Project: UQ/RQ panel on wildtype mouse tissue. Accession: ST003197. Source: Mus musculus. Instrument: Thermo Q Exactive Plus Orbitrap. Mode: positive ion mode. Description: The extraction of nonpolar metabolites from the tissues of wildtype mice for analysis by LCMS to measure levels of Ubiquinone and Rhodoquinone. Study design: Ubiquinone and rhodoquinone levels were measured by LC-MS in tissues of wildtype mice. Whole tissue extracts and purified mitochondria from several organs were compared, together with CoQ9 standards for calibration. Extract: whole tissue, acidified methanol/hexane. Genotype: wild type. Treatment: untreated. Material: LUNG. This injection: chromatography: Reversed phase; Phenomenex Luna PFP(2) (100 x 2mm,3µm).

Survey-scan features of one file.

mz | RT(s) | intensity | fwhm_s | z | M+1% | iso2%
718.538 | 586 | 3.5e4 | 11 | - | - | -
675.498 | 586 | 2.2e4 | 8 | 1 | 61 | -
707.544 | 587 | 3.7e4 | 10 | - | - | -
652.537 | 587 | 3.1e4 | 7 | - | - | -
916.456 | 587 | 2.0e4 | 3 | - | - | -
925.515 | 587 | 2.0e4 | 3 | - | - | -
925.504 | 587 | 2.0e4 | 5 | - | - | -
721.566 | 587 | 2.9e4 | 16 | - | - | -
818.596 | 587 | 3.1e4 | 64 | - | - | -
815.700 | 587 | 2.2e4 | 15 | - | - | -
714.516 | 587 | 3.5e4 | 6 | - | - | -
812.672 | 587 | 3.3e4 | 16 | - | - | -
789.533 | 587 | 3.3e4 | 5 | - | - | -
725.520 | 587 | 2.8e4 | 12 | - | - | -
939.467 | 587 | 2.1e4 | 6 | - | - | -
653.548 | 588 | 3.8e4 | 8 | 1 | 38 | -
629.547 | 588 | 4.9e4 | 15 | - | - | -
840.572 | 588 | 4.6e4 | 11 | 1 | 36 | -
885.558 | 588 | 2.0e4 | 7 | - | - | -
815.558 | 588 | 4.2e4 | 10 | - | - | -
857.406 | 588 | 2.3e4 | 7 | - | - | -
850.456 | 588 | 2.1e4 | 5 | - | - | -
890.460 | 588 | 2.7e4 | 9 | 1 | 67 | -
624.506 | 589 | 5.3e4 | 14 | - | - | -
883.540 | 589 | 4.0e4 | 9 | - | - | -
866.454 | 589 | 2.2e4 | 3 | 1 | 70 | -
888.577 | 590 | 4.0e4 | 15 | - | - | -
848.469 | 590 | 3.6e4 | 10 | - | - | -
937.454 | 590 | 2.1e4 | 8 | 1 | 62 | -
856.410 | 590 | 2.8e4 | 7 | - | - | -
941.485 | 590 | 4.8e4 | 12 | - | - | -
866.456 | 591 | 2.3e4 | 6 | - | - | -
855.419 | 591 | 2.6e4 | 9 | - | - | -
789.515 | 591 | 2.6e4 | 1 | - | - | -
942.489 | 592 | 2.8e4 | 11 | - | - | -
868.468 | 592 | 2.1e4 | 7 | - | - | -
789.538 | 592 | 2.4e4 | 5 | - | - | -
854.415 | 592 | 5.0e4 | 10 | - | - | -
913.448 | 593 | 2.1e4 | 11 | - | - | -
747.585 | 594 | 3.2e4 | 10 | - | - | -
786.503 | 594 | 4.0e4 | 3 | - | - | -
704.560 | 594 | 2.3e4 | 2 | - | - | -
767.543 | 599 | 3.7e4 | 14 | - | - | -
835.607 | 600 | 2.7e4 | 2 | - | - | -
788.502 | 601 | 4.4e4 | 3 | - | - | -
860.538 | 601 | 3.3e4 | 14 | - | - | -
905.498 | 601 | 2.0e4 | 2 | - | - | -
881.513 | 601 | 4.4e4 | 5 | 1 | 66 | -
834.505 | 601 | 3.2e4 | 3 | - | - | -
910.551 | 602 | 3.9e4 | 5 | 1 | 57 | -
907.520 | 602 | 2.2e4 | 5 | 1 | 65 | -
880.498 | 602 | 2.3e4 | 3 | - | - | -
858.523 | 602 | 5.3e4 | 5 | - | - | -
931.529 | 602 | 2.5e4 | 3 | - | - | -
755.551 | 602 | 2.5e4 | 5 | - | - | -
809.468 | 602 | 3.3e4 | 2 | - | - | -
800.555 | 602 | 2.3e4 | 5 | - | - | -
762.491 | 603 | 2.9e4 | 6 | - | - | -
859.539 | 603 | 4.2e4 | 43 | - | - | -
835.603 | 604 | 2.7e4 | 2 | - | - | -
905.580 | 604 | 2.6e4 | 1 | - | - | -
876.561 | 604 | 3.0e4 | 27 | - | - | -
755.572 | 604 | 2.0e4 | 31 | - | - | -
809.614 | 604 | 2.0e4 | 1 | - | - | -
802.463 | 604 | 3.0e4 | 3 | 1 | 58 | -
762.509 | 606 | 2.8e4 | 2 | - | - | -
781.585 | 607 | 4.1e4 | 46 | - | - | -
815.558 | 607 | 2.4e4 | 3 | - | - | -
794.586 | 607 | 3.2e4 | 41 | - | - | -
793.569 | 608 | 2.8e4 | 5 | - | - | -
770.557 | 609 | 3.1e4 | 6 | - | - | -
757.591 | 609 | 2.1e4 | 18 | - | - | -
787.504 | 611 | 2.6e4 | 1 | - | - | -
809.599 | 611 | 2.8e4 | 64 | - | - | -
600.511 | 613 | 2.9e4 | 40 | - | - | -
786.638 | 614 | 2.4e4 | 2 | 1 | 41 | -
815.690 | 614 | 2.0e4 | 3 | - | - | -
787.484 | 614 | 2.4e4 | 26 | - | - | -
858.520 | 614 | 2.0e4 | 27 | - | - | -
772.534 | 614 | 3.0e4 | 1 | - | - | -
649.521 | 615 | 2.1e4 | 23 | - | - | -
815.564 | 615 | 2.6e4 | 11 | - | - | -
786.612 | 616 | 2.4e4 | 1 | - | - | -
769.566 | 616 | 2.3e4 | 4 | - | - | -
793.569 | 616 | 2.8e4 | 17 | - | - | -
786.635 | 617 | 2.5e4 | 1 | - | - | -
772.534 | 617 | 2.3e4 | 1 | - | - | -
786.611 | 617 | 2.5e4 | 1 | - | - | -
786.501 | 619 | 3.7e4 | 2 | - | - | -
772.517 | 620 | 3.0e4 | 2 | - | - | -
804.592 | 620 | 2.1e4 | 10 | - | - | -
815.572 | 620 | 2.3e4 | 3 | - | - | -
815.560 | 621 | 2.2e4 | 2 | - | - | -
772.513 | 622 | 2.7e4 | 8 | - | - | -
786.470 | 623 | 4.0e4 | 29 | - | - | -
902.582 | 623 | 2.3e4 | 18 | - | - | -
885.553 | 623 | 2.5e4 | 30 | - | - | -
743.539 | 623 | 2.1e4 | 24 | - | - | -
816.557 | 624 | 2.2e4 | 18 | - | - | -
815.701 | 625 | 2.1e4 | 4 | - | - | -
815.562 | 626 | 2.6e4 | 8 | - | - | -
763.498 | 627 | 2.3e4 | 30 | - | - | -
793.588 | 628 | 2.2e4 | 2 | - | - | -
692.520 | 629 | 2.7e4 | 55 | - | - | -
902.584 | 629 | 2.6e4 | 26 | - | - | -
772.530 | 630 | 2.5e4 | 1 | - | - | -
762.490 | 631 | 4.6e4 | 39 | - | - | -
815.572 | 632 | 2.3e4 | 3 | - | - | -
816.557 | 632 | 2.1e4 | 4 | - | - | -
747.581 | 632 | 3.8e4 | 44 | - | - | -
772.507 | 632 | 3.1e4 | 1 | - | - | -
708.503 | 632 | 2.0e4 | 9 | - | - | -
772.529 | 633 | 2.3e4 | 3 | - | - | -
815.557 | 633 | 2.3e4 | 1 | - | - | -
859.536 | 633 | 2.6e4 | 32 | - | - | -
691.512 | 634 | 3.5e4 | 36 | - | - | -
789.530 | 634 | 2.5e4 | 49 | - | - | -
885.553 | 634 | 2.3e4 | 19 | - | - | -
772.508 | 635 | 2.8e4 | 2 | - | - | -
772.528 | 636 | 2.3e4 | 1 | - | - | -
769.563 | 636 | 2.9e4 | 43 | - | - | -
736.558 | 636 | 2.0e4 | 2 | - | - | -
815.560 | 636 | 2.2e4 | 3 | - | - | -
816.559 | 637 | 2.0e4 | 3 | - | - | -
607.504 | 638 | 3.8e4 | 42 | - | - | -
811.653 | 638 | 4.9e4 | 39 | - | - | -
793.580 | 638 | 2.5e4 | 12 | - | - | -
736.568 | 638 | 2.0e4 | 1 | - | - | -
772.528 | 639 | 2.4e4 | 4 | - | - | -
608.513 | 639 | 2.0e4 | 35 | - | - | -
816.555 | 639 | 2.2e4 | 6 | - | - | -
708.504 | 641 | 2.3e4 | 8 | - | - | -
793.582 | 642 | 2.6e4 | 3 | - | - | -
772.507 | 642 | 2.8e4 | 2 | - | - | -
815.563 | 643 | 2.1e4 | 5 | - | - | -
736.566 | 643 | 2.3e4 | 4 | - | - | -
772.527 | 645 | 2.2e4 | 2 | - | - | -
788.524 | 645 | 4.8e4 | 83 | - | - | -
762.507 | 646 | 2.9e4 | 1 | - | - | -
708.507 | 646 | 2.0e4 | 4 | - | - | -
762.487 | 646 | 3.0e4 | 1 | - | - | -
802.440 | 647 | 2.4e4 | 33 | - | - | -
772.507 | 647 | 2.7e4 | 3 | - | - | -
736.574 | 648 | 2.5e4 | 6 | - | - | -
600.512 | 648 | 2.0e4 | 10 | - | - | -
762.487 | 649 | 3.0e4 | 2 | - | - | -
772.526 | 649 | 2.2e4 | 2 | - | - | -
815.573 | 649 | 2.0e4 | 3 | - | - | -
794.589 | 650 | 2.6e4 | 15 | - | - | -
793.566 | 651 | 2.9e4 | 1 | - | - | -
747.585 | 651 | 3.8e4 | 4 | - | - | -
762.505 | 651 | 2.5e4 | 2 | - | - | -
708.501 | 651 | 2.3e4 | 5 | - | - | -
815.697 | 652 | 2.1e4 | 3 | - | - | -
786.486 | 652 | 2.0e4 | 9 | - | - | -
772.505 | 652 | 2.3e4 | 5 | - | - | -
789.507 | 652 | 2.0e4 | 2 | - | - | -
786.465 | 653 | 2.2e4 | 2 | - | - | -
804.438 | 654 | 2.7e4 | 2 | - | - | -
757.579 | 656 | 2.1e4 | 13 | - | - | -
797.594 | 656 | 2.7e4 | 14 | - | - | -
762.500 | 656 | 2.1e4 | 9 | - | - | -
772.516 | 657 | 2.2e4 | 3 | - | - | -
815.698 | 657 | 2.1e4 | 8 | - | - | -
747.566 | 657 | 3.7e4 | 2 | - | - | -
830.455 | 659 | 2.0e4 | 2 | - | - | -
781.447 | 660 | 2.3e4 | 9 | 1 | 73 | -
830.460 | 661 | 2.5e4 | 7 | 1 | 75 | -
780.443 | 661 | 2.6e4 | 6 | - | - | -
805.447 | 661 | 5.1e4 | 10 | 1 | 73 | -
781.460 | 662 | 2.3e4 | 1 | - | - | -
909.543 | 664 | 2.1e4 | 2 | - | - | -
772.526 | 664 | 2.1e4 | 4 | - | - | -
773.439 | 665 | 4.1e4 | 1 | - | - | -
669.422 | 665 | 2.6e4 | 1 | - | - | -
713.443 | 665 | 2.0e4 | 1 | - | - | -
832.462 | 666 | 3.1e4 | 17 | - | - | -
794.594 | 666 | 2.8e4 | 6 | - | - | -
815.555 | 666 | 2.1e4 | 16 | - | - | -
789.524 | 666 | 2.6e4 | 4 | - | - | -
607.504 | 666 | 2.6e4 | 14 | - | - | -
762.471 | 666 | 2.2e4 | 5 | - | - | -
786.464 | 666 | 2.5e4 | 17 | - | - | -
769.570 | 667 | 2.3e4 | 8 | - | - | -
909.548 | 667 | 2.2e4 | 7 | - | - | -
858.511 | 667 | 2.3e4 | 8 | - | - | -
762.469 | 673 | 2.0e4 | 3 | - | - | -
665.462 | 673 | 3.8e4 | 8 | - | - | -
681.485 | 674 | 2.0e4 | 7 | - | - | -
815.697 | 674 | 2.2e4 | 17 | - | - | -
680.482 | 675 | 4.2e4 | 6 | - | - | -
809.607 | 676 | 2.3e4 | 11 | - | - | -
858.513 | 678 | 2.0e4 | 12 | - | - | -
757.579 | 679 | 2.1e4 | 4 | - | - | -
772.529 | 679 | 3.1e4 | 2 | - | - | -
909.545 | 679 | 2.0e4 | 13 | - | - | -
797.594 | 679 | 2.4e4 | 11 | - | - | -
818.608 | 680 | 2.1e4 | 3 | - | - | -
607.512 | 681 | 2.1e4 | 3 | - | - | -
769.576 | 681 | 2.1e4 | 4 | - | - | -
769.569 | 682 | 2.2e4 | 5 | - | - | -
818.586 | 683 | 2.0e4 | 3 | - | - | -
815.555 | 684 | 2.1e4 | 6 | - | - | -
811.621 | 684 | 4.4e4 | 1 | - | - | -
818.607 | 684 | 2.1e4 | 2 | - | - | -
665.462 | 685 | 5.4e4 | 3 | - | - | -
709.518 | 686 | 2.1e4 | 1 | - | - | -
815.554 | 686 | 2.0e4 | 1 | - | - | -
840.571 | 686 | 3.3e4 | 92 | - | - | -
788.497 | 687 | 3.5e4 | 4 | - | - | -
815.697 | 687 | 2.5e4 | 5 | - | - | -
859.527 | 689 | 2.2e4 | 1 | - | - | -
